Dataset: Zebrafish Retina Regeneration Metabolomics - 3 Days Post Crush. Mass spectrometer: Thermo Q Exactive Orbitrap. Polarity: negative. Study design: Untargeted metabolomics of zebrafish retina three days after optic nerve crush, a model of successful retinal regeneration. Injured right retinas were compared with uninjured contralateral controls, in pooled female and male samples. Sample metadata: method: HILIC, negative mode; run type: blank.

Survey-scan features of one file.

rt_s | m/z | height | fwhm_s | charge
447 | 333.859 | 2.3e4 | 9 | -
447 | 153.030 | 2.2e4 | 13 | -
448 | 229.012 | 4.0e4 | 30 | -
448 | 80.916 | 3.6e4 | 132 | -
448 | 205.160 | 3.0e4 | 14 | -
448 | 136.040 | 3.0e4 | 6 | -
449 | 173.962 | 2.3e4 | 12 | -
450 | 234.929 | 1.2e5 | 153 | -
450 | 128.017 | 2.3e4 | 8 | -
451 | 311.957 | 3.5e4 | 119 | -
451 | 221.082 | 2.8e4 | 23 | -
451 | 233.983 | 2.5e4 | 21 | -
452 | 99.925 | 1.2e5 | 14 | -
452 | 197.903 | 4.3e4 | 182 | -
452 | 335.939 | 3.1e4 | 8 | -
452 | 163.040 | 2.8e4 | 32 | -
452 | 236.919 | 2.7e4 | 20 | -
452 | 125.024 | 2.7e4 | 47 | -
453 | 165.040 | 9.0e4 | 205 | -
453 | 132.953 | 5.8e4 | 7 | -
453 | 232.919 | 4.9e4 | 109 | -
453 | 450.844 | 3.5e4 | 28 | -
453 | 159.893 | 3.4e4 | 21 | -
453 | 324.937 | 3.3e4 | 65 | -
453 | 158.090 | 2.7e4 | 26 | -
453 | 179.997 | 2.7e4 | 6 | -
454 | 130.956 | 1.8e5 | 227 | -
454 | 270.926 | 1.6e5 | 5 | -
454 | 282.949 | 1.0e5 | 6 | -
454 | 211.931 | 9.4e4 | 57 | -
454 | 212.901 | 8.7e4 | 4 | -
454 | 318.849 | 6.4e4 | 7 | -
454 | 295.903 | 5.6e4 | 4 | -
454 | 234.914 | 5.2e4 | 26 | -
454 | 136.936 | 5.1e4 | 175 | -
454 | 290.907 | 4.4e4 | 90 | -
454 | 315.849 | 3.9e4 | 12 | -
454 | 168.990 | 3.4e4 | 35 | -
454 | 274.892 | 3.3e4 | 7 | -
454 | 119.932 | 3.1e4 | 91 | -
454 | 130.095 | 2.9e4 | 44 | -
454 | 164.895 | 2.2e4 | 7 | -
455 | 214.859 | 2.1e5 | 27 | -
455 | 428.839 | 2.1e5 | 111 | 1
455 | 270.890 | 1.9e5 | 69 | -
455 | 134.894 | 1.7e5 | 4 | -
455 | 196.904 | 1.5e5 | 271 | -
455 | 99.925 | 1.5e5 | 14 | -
455 | 218.852 | 1.3e5 | 8 | -
455 | 238.901 | 1.1e5 | 6 | -
455 | 213.899 | 9.2e4 | 4 | -
455 | 160.937 | 7.3e4 | 7 | -
455 | 136.891 | 6.9e4 | 5 | -
455 | 99.008 | 6.7e4 | 7 | -
455 | 176.895 | 5.2e4 | 143 | -
455 | 365.890 | 5.2e4 | 131 | -
455 | 506.817 | 5.0e4 | 108 | -
455 | 254.950 | 4.8e4 | 4 | -
455 | 312.851 | 3.5e4 | 8 | -
455 | 142.040 | 3.4e4 | 62 | -
455 | 333.859 | 3.3e4 | 20 | -
455 | 193.911 | 3.3e4 | 19 | -
455 | 157.061 | 2.6e4 | 14 | -
456 | 252.925 | 1.2e5 | 35 | -
456 | 351.869 | 4.5e4 | 136 | -
456 | 410.829 | 3.2e4 | 35 | -
456 | 116.940 | 2.5e4 | 10 | -
458 | 352.885 | 3.8e4 | 44 | -
458 | 159.893 | 3.7e4 | 16 | -
458 | 90.027 | 3.1e4 | 32 | -
458 | 88.987 | 2.8e4 | 7 | -
458 | 310.912 | 2.6e4 | 20 | -
458 | 254.883 | 2.4e4 | 6 | -
459 | 212.929 | 6.5e4 | 161 | -
459 | 330.903 | 2.6e4 | 8 | -
460 | 78.958 | 7.5e4 | 74 | -
460 | 274.907 | 4.6e4 | 38 | -
460 | 394.895 | 3.5e4 | 8 | -
460 | 147.946 | 3.2e4 | 13 | -
461 | 295.912 | 1.1e5 | 60 | -
461 | 212.911 | 7.4e4 | 142 | -
461 | 132.953 | 7.2e4 | 7 | -
461 | 174.934 | 3.1e4 | 12 | -
461 | 186.158 | 3.0e4 | 24 | -
461 | 309.103 | 2.7e4 | 16 | -
461 | 449.824 | 2.3e4 | 7 | -
462 | 377.087 | 1.0e5 | 49 | -
462 | 216.929 | 6.2e4 | 40 | -
462 | 412.852 | 3.7e4 | 38 | -
462 | 377.916 | 3.2e4 | 36 | -
462 | 374.950 | 3.0e4 | 20 | -
463 | 147.029 | 8.9e4 | 38 | -
463 | 246.959 | 6.9e4 | 77 | -
463 | 416.877 | 3.7e4 | 46 | -
463 | 193.098 | 3.2e4 | 60 | -
463 | 394.841 | 2.6e4 | 24 | -
464 | 136.040 | 2.9e4 | 21 | -
464 | 376.893 | 2.7e4 | 8 | -
464 | 310.894 | 2.5e4 | 10 | -
465 | 334.874 | 8.5e4 | 45 | -
465 | 162.019 | 3.3e4 | 238 | -
465 | 328.028 | 3.2e4 | 21 | -
466 | 260.977 | 5.4e4 | 27 | -
466 | 175.946 | 4.0e4 | 49 | -
466 | 470.829 | 3.5e4 | 38 | -
466 | 119.036 | 3.0e4 | 9 | -
466 | 335.939 | 2.9e4 | 12 | -
466 | 269.213 | 2.7e4 | 13 | -
468 | 132.029 | 1.5e5 | 45 | -
468 | 282.959 | 3.8e4 | 25 | -
468 | 139.051 | 3.5e4 | 81 | -
468 | 214.906 | 3.3e4 | 17 | -
468 | 116.021 | 2.3e4 | 14 | -
469 | 99.925 | 1.3e5 | 6 | -
469 | 160.937 | 7.0e4 | 17 | -
469 | 132.953 | 5.6e4 | 9 | -
469 | 209.030 | 3.4e4 | 34 | -
469 | 78.918 | 2.9e4 | 16 | -
469 | 356.910 | 2.8e4 | 49 | -
469 | 372.899 | 2.6e4 | 10 | -
469 | 221.082 | 2.4e4 | 4 | -
470 | 172.961 | 3.9e4 | 10 | -
470 | 232.931 | 3.4e4 | 9 | -
470 | 337.949 | 3.1e4 | 47 | -
470 | 124.040 | 2.6e4 | 13 | -
470 | 174.934 | 2.1e4 | 4 | -
471 | 450.822 | 2.2e4 | 10 | -
472 | 238.836 | 8.9e4 | 201 | -
472 | 204.059 | 4.8e4 | 119 | -
472 | 336.911 | 3.4e4 | 30 | -
472 | 251.149 | 2.5e4 | 4 | -
472 | 130.087 | 2.0e4 | 12 | -
473 | 213.908 | 1.1e5 | 97 | -
473 | 159.893 | 3.1e4 | 13 | -
473 | 278.001 | 2.5e4 | 14 | -
473 | 449.825 | 2.5e4 | 8 | -
474 | 143.034 | 2.5e4 | 27 | -
475 | 135.056 | 2.5e4 | 26 | -
475 | 394.895 | 2.4e4 | 9 | -
476 | 99.008 | 6.7e4 | 14 | -
476 | 404.106 | 5.9e4 | 69 | -
476 | 118.969 | 3.0e4 | 43 | -
476 | 373.898 | 2.9e4 | 44 | -
476 | 159.893 | 2.7e4 | 7 | -
476 | 158.090 | 2.7e4 | 7 | -
476 | 272.941 | 2.6e4 | 13 | -
476 | 222.015 | 2.5e4 | 16 | -
477 | 155.004 | 3.4e4 | 9 | -
477 | 408.871 | 3.1e4 | 15 | -
478 | 154.998 | 3.4e4 | 14 | -
478 | 232.920 | 2.7e4 | 25 | -
478 | 216.013 | 2.5e4 | 13 | -
479 | 260.977 | 4.9e4 | 34 | -
479 | 130.058 | 3.3e4 | 41 | -
479 | 157.050 | 3.3e4 | 32 | -
479 | 183.102 | 2.7e4 | 7 | -
479 | 161.045 | 2.6e4 | 13 | -
479 | 271.999 | 2.5e4 | 15 | -
480 | 231.979 | 6.0e4 | 72 | -
480 | 163.024 | 4.1e4 | 143 | -
480 | 172.961 | 3.9e4 | 7 | -
480 | 449.847 | 3.3e4 | 14 | -
480 | 186.158 | 3.2e4 | 43 | -
480 | 271.002 | 2.6e4 | 6 | -
480 | 269.249 | 2.1e4 | 10 | -
481 | 99.925 | 1.4e5 | 9 | -
481 | 379.084 | 3.4e4 | 29 | -
481 | 314.897 | 2.5e4 | 23 | -
481 | 153.030 | 2.4e4 | 13 | -
481 | 157.051 | 2.4e4 | 10 | -
482 | 147.946 | 3.9e4 | 59 | -
482 | 154.998 | 3.6e4 | 22 | -
482 | 372.874 | 3.5e4 | 8 | -
482 | 312.850 | 2.9e4 | 12 | -
482 | 294.914 | 2.8e4 | 26 | -
482 | 193.911 | 2.6e4 | 17 | -
483 | 295.889 | 2.7e4 | 12 | -
484 | 474.909 | 2.6e4 | 13 | -
484 | 168.990 | 2.5e4 | 5 | -
485 | 99.925 | 1.3e5 | 7 | -
485 | 147.029 | 8.0e4 | 13 | -
485 | 314.932 | 5.0e4 | 21 | -
486 | 116.926 | 2.0e5 | 23 | -
486 | 104.024 | 1.9e5 | 166 | -
486 | 194.910 | 5.5e4 | 13 | -
486 | 172.961 | 3.6e4 | 9 | -
486 | 155.004 | 3.6e4 | 13 | -
486 | 119.036 | 3.2e4 | 16 | -
486 | 126.019 | 3.1e4 | 39 | -
486 | 221.182 | 3.1e4 | 26 | -
486 | 124.040 | 3.0e4 | 45 | -
486 | 168.030 | 2.6e4 | 12 | -
486 | 449.899 | 2.2e4 | 9 | -
487 | 360.972 | 2.8e4 | 29 | -
487 | 160.051 | 2.4e4 | 24 | -
487 | 234.959 | 2.2e4 | 9 | -
488 | 175.954 | 2.8e4 | 17 | -
488 | 190.986 | 2.6e4 | 26 | -
488 | 88.987 | 2.5e4 | 34 | -
488 | 162.067 | 2.5e4 | 39 | -
488 | 233.983 | 2.4e4 | 25 | -
490 | 183.102 | 2.8e4 | 18 | -
490 | 269.213 | 2.6e4 | 10 | -
490 | 221.082 | 2.6e4 | 9 | -
490 | 333.859 | 2.6e4 | 41 | -
491 | 191.020 | 1.1e5 | 214 | -
491 | 227.044 | 3.9e4 | 29 | -
491 | 320.840 | 3.3e4 | 127 | -
491 | 473.284 | 3.3e4 | 82 | -
491 | 328.028 | 2.7e4 | 14 | -
492 | 494.830 | 3.6e4 | 54 | -
492 | 408.871 | 3.3e4 | 20 | -
493 | 272.941 | 2.8e4 | 8 | -
493 | 161.045 | 2.7e4 | 22 | -
493 | 90.027 | 2.5e4 | 7 | -
494 | 410.829 | 3.1e4 | 27 | -
494 | 225.062 | 2.6e4 | 7 | -
494 | 166.050 | 2.5e4 | 8 | -
495 | 159.893 | 3.6e4 | 15 | -
495 | 251.149 | 2.1e4 | 10 | -
496 | 353.006 | 3.2e4 | 8 | -
496 | 294.914 | 2.5e4 | 17 | -
497 | 160.937 | 6.8e4 | 13 | -
497 | 379.084 | 2.9e4 | 12 | -
497 | 218.999 | 2.4e4 | 7 | -
497 | 205.160 | 2.2e4 | 8 | -
498 | 159.893 | 3.6e4 | 4 | -
498 | 172.954 | 3.2e4 | 20 | -
498 | 449.825 | 2.2e4 | 15 | -
499 | 99.008 | 7.0e4 | 19 | -
499 | 80.916 | 2.9e4 | 26 | -
499 | 330.894 | 2.7e4 | 9 | -
499 | 78.918 | 2.6e4 | 14 | -
499 | 216.013 | 2.1e4 | 12 | -
500 | 146.053 | 4.4e4 | 93 | -
500 | 449.900 | 2.5e4 | 8 | -
500 | 193.911 | 2.4e4 | 9 | -
500 | 234.970 | 2.3e4 | 13 | -
500 | 452.906 | 2.2e4 | 9 | -
501 | 132.954 | 5.3e4 | 30 | -
501 | 168.030 | 2.7e4 | 10 | -
501 | 174.934 | 2.3e4 | 7 | -
502 | 117.045 | 2.9e4 | 10 | -
502 | 116.071 | 2.3e4 | 13 | -
503 | 241.060 | 5.3e4 | 37 | -
503 | 316.848 | 4.2e4 | 133 | -
503 | 294.896 | 3.3e4 | 22 | -
503 | 163.040 | 3.2e4 | 85 | -
503 | 222.015 | 3.2e4 | 25 | -
503 | 116.021 | 2.7e4 | 49 | -
503 | 125.024 | 2.6e4 | 40 | -
503 | 214.906 | 2.6e4 | 26 | -
503 | 376.893 | 2.2e4 | 6 | -
504 | 390.915 | 3.4e4 | 117 | -
504 | 426.790 | 3.2e4 | 16 | -
504 | 153.030 | 2.8e4 | 34 | -
504 | 155.046 | 2.5e4 | 7 | -
505 | 158.090 | 3.4e4 | 189 | -
505 | 221.182 | 3.0e4 | 13 | -
506 | 282.959 | 2.7e4 | 37 | -
506 | 100.932 | 2.3e4 | 17 | -
507 | 159.893 | 4.4e4 | 10 | -
507 | 194.901 | 3.4e4 | 6 | -
507 | 436.860 | 2.7e4 | 10 | -
507 | 789.454 | 2.3e4 | 8 | -
507 | 352.885 | 2.2e4 | 6 | -
508 | 147.029 | 8.3e4 | 20 | -
508 | 90.027 | 2.8e4 | 22 | -
510 | 259.023 | 2.2e5 | 27 | -
510 | 233.103 | 7.1e4 | 34 | -
510 | 179.124 | 7.1e4 | 39 | -
510 | 216.929 | 2.7e4 | 19 | -
510 | 269.213 | 2.7e4 | 18 | -
510 | 131.036 | 2.3e4 | 16 | -
510 | 238.976 | 2.1e4 | 4 | -
510 | 273.938 | 2.0e4 | 6 | -
512 | 194.910 | 4.3e4 | 9 | -
512 | 128.017 | 2.5e4 | 8 | -
512 | 208.098 | 2.4e4 | 9 | -
512 | 183.102 | 2.3e4 | 4 | -
512 | 87.717 | 2.1e4 | 6 | -
513 | 99.925 | 1.4e5 | 8 | -
513 | 314.932 | 5.1e4 | 26 | -
513 | 116.941 | 3.3e4 | 24 | -
513 | 224.024 | 2.4e4 | 34 | -
513 | 134.024 | 2.2e4 | 7 | -
514 | 159.893 | 4.4e4 | 6 | -
514 | 116.914 | 3.0e4 | 16 | -
514 | 144.020 | 3.0e4 | 42 | -
515 | 116.925 | 1.9e5 | 46 | -
515 | 141.013 | 1.2e5 | 34 | -
515 | 194.901 | 3.8e4 | 20 | -
515 | 221.082 | 2.0e4 | 6 | -
516 | 99.925 | 1.4e5 | 4 | -
516 | 236.066 | 4.2e4 | 138 | -
516 | 172.954 | 3.5e4 | 20 | -
516 | 193.911 | 2.8e4 | 9 | -
517 | 122.024 | 4.7e4 | 355 | -
517 | 332.851 | 3.4e4 | 92 | -
517 | 278.001 | 3.2e4 | 14 | -
517 | 377.916 | 2.9e4 | 54 | -
517 | 311.957 | 2.3e4 | 9 | -
518 | 160.937 | 6.9e4 | 8 | -
518 | 312.850 | 3.4e4 | 85 | -
518 | 213.015 | 2.5e4 | 9 | -
519 | 145.098 | 5.6e4 | 24 | -
519 | 159.893 | 4.8e4 | 6 | -
519 | 260.976 | 3.1e4 | 67 | -
519 | 117.045 | 2.2e4 | 12 | -
519 | 152.043 | 2.1e4 | 5 | -
519 | 232.931 | 1.9e4 | 9 | -
520 | 157.061 | 2.8e4 | 60 | -
520 | 172.961 | 2.8e4 | 9 | -
521 | 100.932 | 3.0e4 | 58 | -
521 | 290.907 | 2.9e4 | 36 | -
521 | 160.051 | 2.4e4 | 27 | -
521 | 211.170 | 1.9e4 | 5 | -
522 | 136.862 | 2.5e4 | 39 | -
523 | 315.849 | 3.9e4 | 120 | -
523 | 294.914 | 2.4e4 | 5 | -
523 | 408.871 | 2.1e4 | 20 | -
524 | 163.076 | 2.3e4 | 17 | -
525 | 99.925 | 1.3e5 | 19 | -
525 | 160.937 | 7.6e4 | 7 | -
525 | 155.065 | 5.1e4 | 143 | -
525 | 166.993 | 1.9e4 | 14 | -
526 | 117.932 | 4.1e4 | 5 | -
526 | 80.916 | 3.1e4 | 24 | -
526 | 426.790 | 3.1e4 | 9 | -
527 | 222.015 | 2.8e4 | 18 | -
527 | 429.931 | 2.6e4 | 10 | -
527 | 144.074 | 2.5e4 | 15 | -
527 | 143.034 | 2.3e4 | 27 | -
527 | 270.927 | 2.3e4 | 21 | -
527 | 303.962 | 2.0e4 | 8 | -
528 | 124.003 | 4.1e4 | 256 | -
529 | 198.932 | 2.9e4 | 17 | -
529 | 224.024 | 2.7e4 | 35 | -
529 | 216.998 | 2.4e4 | 17 | -
529 | 221.082 | 2.3e4 | 12 | -
529 | 273.938 | 2.1e4 | 14 | -
530 | 611.147 | 4.8e4 | 8 | -
530 | 78.918 | 3.0e4 | 14 | -
530 | 204.059 | 2.7e4 | 8 | -
530 | 153.030 | 2.6e4 | 27 | -
531 | 305.070 | 1.4e5 | 10 | -
531 | 99.008 | 7.6e4 | 149 | -
531 | 146.035 | 3.9e4 | 223 | -
531 | 116.915 | 2.8e4 | 20 | -
531 | 119.036 | 2.7e4 | 6 | -
531 | 126.019 | 2.7e4 | 97 | -
531 | 155.046 | 2.5e4 | 18 | -
531 | 159.067 | 2.4e4 | 9 | -
532 | 218.999 | 2.8e4 | 25 | -
532 | 452.906 | 2.7e4 | 25 | -
532 | 216.013 | 2.2e4 | 7 | -
532 | 128.017 | 2.1e4 | 7 | -
533 | 117.932 | 4.7e4 | 12 | -
533 | 157.051 | 3.0e4 | 43 | -
533 | 87.716 | 2.3e4 | 7 | -
533 | 321.067 | 2.2e4 | 7 | -
533 | 152.043 | 1.9e4 | 8 | -
535 | 159.893 | 4.9e4 | 9 | -
535 | 147.946 | 3.2e4 | 26 | -
535 | 305.571 | 2.9e4 | 5 | -
535 | 90.027 | 2.8e4 | 6 | -
535 | 214.906 | 2.2e4 | 12 | -
536 | 205.160 | 2.1e4 | 9 | -
537 | 320.063 | 1.5e5 | 91 | -
537 | 134.017 | 3.8e4 | 138 | -
537 | 131.036 | 3.0e4 | 18 | -
537 | 295.921 | 2.8e4 | 21 | -
537 | 183.102 | 2.7e4 | 22 | -
537 | 162.067 | 2.5e4 | 28 | -
537 | 193.911 | 2.2e4 | 17 | -
538 | 204.904 | 2.8e4 | 12 | -
538 | 78.918 | 2.6e4 | 6 | -
538 | 247.171 | 2.2e4 | 27 | -
538 | 290.907 | 2.0e4 | 10 | -
538 | 330.894 | 2.0e4 | 8 | -
538 | 94.029 | 2.0e4 | 10 | -
539 | 195.051 | 4.0e4 | 159 | -
539 | 234.970 | 2.6e4 | 9 | -
539 | 317.983 | 2.3e4 | 17 | -
539 | 113.035 | 2.2e4 | 9 | -
540 | 342.045 | 5.5e4 | 61 | -
541 | 302.053 | 4.5e4 | 63 | -
541 | 337.949 | 1.8e4 | 13 | -
542 | 373.898 | 3.0e4 | 27 | -
542 | 172.106 | 2.8e4 | 41 | -
543 | 99.925 | 1.3e5 | 10 | -
543 | 269.249 | 3.0e4 | 105 | -
543 | 160.051 | 2.7e4 | 24 | -
543 | 143.034 | 2.5e4 | 36 | -
543 | 393.906 | 2.4e4 | 21 | -
544 | 109.999 | 3.2e4 | 26 | -
544 | 410.829 | 2.7e4 | 16 | -
544 | 90.027 | 2.6e4 | 12 | -
544 | 145.051 | 2.0e4 | 10 | -
546 | 236.993 | 4.4e4 | 43 | -
